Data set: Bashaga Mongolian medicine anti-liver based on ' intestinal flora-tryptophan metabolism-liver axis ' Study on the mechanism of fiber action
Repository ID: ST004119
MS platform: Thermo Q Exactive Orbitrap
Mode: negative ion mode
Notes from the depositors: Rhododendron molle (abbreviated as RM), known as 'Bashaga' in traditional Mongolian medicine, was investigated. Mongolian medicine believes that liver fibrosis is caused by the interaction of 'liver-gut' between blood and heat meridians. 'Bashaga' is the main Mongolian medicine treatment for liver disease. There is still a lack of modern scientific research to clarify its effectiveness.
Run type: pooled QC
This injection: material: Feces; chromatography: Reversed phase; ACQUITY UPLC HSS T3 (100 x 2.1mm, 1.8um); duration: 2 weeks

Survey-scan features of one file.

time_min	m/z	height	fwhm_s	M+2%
4.09	122.0235	4.1e4	17	-
4.12	517.0985	3.5e5	9	-
4.12	425.3022	3.3e5	11	-
4.12	429.3332	3.0e5	7	-
4.12	553.3382	3.0e5	11	-
4.12	503.3378	2.6e5	11	-
4.12	475.2681	2.2e5	13	-
4.12	553.3198	2.1e5	7	-
4.12	361.2861	1.9e5	9	-
4.12	316.1165	1.4e5	15	-
4.12	193.0897	1.1e5	9	-
4.12	278.6062	7.7e4	11	-
4.12	371.1533	7.0e4	11	-
4.16	367.2488	3.9e5	9	-
4.16	355.2491	1.9e5	20	-
4.16	347.1863	1.9e5	15	-
4.16	497.3484	1.4e5	15	-
4.16	259.1816	2.8e4	15	-
4.23	357.0616	3.0e5	9	-
4.23	181.0709	4.8e4	26	-
4.27	553.2104	5.5e5	9	-
4.27	424.7832	1.1e5	13	-
4.27	482.7890	1.1e5	20	-
4.27	554.7185	9.6e4	13	-
4.27	408.7884	8.7e4	13	-
4.27	334.8634	7.9e4	15	-
4.31	397.0376	4.8e5	9	-
4.31	421.1867	4.5e5	9	-
4.31	367.2488	4.3e5	9	-
4.31	293.1066	4.2e5	13	-
4.31	375.1826	4.1e5	9	-
4.31	371.2436	4.1e5	13	-
4.31	224.8030	4.0e5	9	-
4.31	134.8638	3.8e5	9	-
4.31	491.1192	3.7e5	6	-
4.31	126.9038	3.5e5	11	-
4.31	415.1783	3.5e5	9	-
4.31	581.2783	3.4e5	9	-
4.31	135.9698	3.3e5	9	-
4.31	164.8351	3.3e5	26	-
4.31	475.2682	3.0e5	9	-
4.31	357.1340	3.0e5	6	-
4.31	435.2868	2.9e5	6	-
4.31	815.5660	2.9e5	11	-
4.31	517.3166	2.8e5	9	-
4.31	226.8007	2.8e5	13	-
4.31	183.1381	2.5e5	11	-
4.31	191.8543	2.2e5	11	-
4.31	485.2904	2.0e5	20	-
4.31	299.0559	1.9e5	9	-
4.31	293.1395	1.9e5	9	-
4.31	163.0391	1.8e5	6	-
4.31	377.1995	1.7e5	20	-
4.31	477.3219	1.7e5	24	-
4.31	409.2862	1.7e5	9	-
4.31	359.2075	1.7e5	11	-
4.31	414.2321	1.6e5	9	-
4.31	495.3329	1.5e5	17	-
4.31	191.9454	1.4e5	11	-
4.31	519.3329	1.4e5	24	-
4.31	533.3111	1.4e5	13	-
4.31	159.8776	1.3e5	24	-
4.31	145.8611	1.2e5	30	-
4.31	185.8648	1.1e5	35	-
4.31	357.2282	1.0e5	11	-
4.31	225.9262	9.7e4	24	-
4.31	161.8747	9.5e4	44	-
4.31	473.2751	9.5e4	15	-
4.31	528.3175	9.3e4	28	-
4.31	349.1688	8.8e4	22	-
4.31	525.2881	7.9e4	15	-
4.31	549.3439	7.6e4	17	-
4.31	509.3485	7.6e4	11	-
4.31	139.8716	7.0e4	39	-
4.31	417.2645	6.9e4	39	-
4.31	352.2211	6.7e4	24	-
4.31	473.2539	6.6e4	24	-
4.31	177.0911	6.0e4	11	-
4.31	158.8456	5.8e4	22	-
4.31	361.1665	5.4e4	20	-
4.31	439.1791	5.3e4	26	-
4.31	441.1946	5.2e4	15	-
4.31	633.2360	5.0e4	13	-
4.31	313.2021	4.5e4	15	-
4.31	447.1138	4.1e4	9	-
4.31	525.2522	4.1e4	13	-
4.34	279.6141	4.0e5	20	-
4.34	343.1184	2.7e5	6	-
4.34	501.3223	2.3e5	9	-
4.34	149.9934	1.9e5	15	-
4.34	112.9843	1.8e5	9	-
4.34	442.0353	9.1e4	9	-
4.34	129.9745	8.4e4	28	-
4.34	239.1285	7.7e4	11	-
4.34	203.7983	6.1e4	20	-
4.34	117.0543	5.4e4	13	-
4.38	941.5103	2.8e5	9	-
4.38	503.3013	2.6e5	13	-
4.38	565.2473	2.2e5	7	-
4.38	419.2801	6.7e4	22	-
